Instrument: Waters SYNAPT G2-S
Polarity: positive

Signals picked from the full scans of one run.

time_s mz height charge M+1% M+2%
10 127.040 5.4e2 - - -
18 138.989 3.1e2 - - -
23 287.098 4.2e2 - - -
23 119.088 1.2e2 - - -
38 109.077 2.1e3 - - -
43 189.047 2.8e3 - - -
47 127.050 4.7e3 - - -
47 147.113 1.8e3 - - -
52 267.058 4.5e3 - - -
52 156.102 2.6e3 - - -
52 115.087 2.5e3 - - -
52 330.116 2.1e3 - - -
52 129.066 1.7e3 - - -
55 130.123 6.6e3 - - -
55 189.087 6.1e3 - - -
55 114.055 6.1e3 - - -
55 124.039 5.2e3 - - -
55 261.144 3.1e3 - - -
55 216.123 1.9e3 - - -
55 246.133 1.9e3 - - -
55 248.112 1.5e3 - - -
60 443.114 6.6e3 - - -
60 140.034 6.0e3 - - -
60 208.062 5.8e3 - - -
60 244.118 5.6e3 - - -
60 227.102 4.9e3 - - -
60 272.112 4.8e3 - - -
60 145.050 4.8e3 - - -
60 383.093 4.8e3 - - -
60 184.097 4.7e3 - - -
60 341.046 4.2e3 - - -
60 196.059 3.6e3 - - -
60 171.113 3.0e3 - - -
60 245.114 1.9e3 - - -
64 104.071 6.8e3 - - -
64 179.118 6.5e3 - - -
64 259.138 5.9e3 - - -
64 243.043 5.9e3 - - -
64 169.097 5.2e3 - - -
64 225.086 5.0e3 - - -
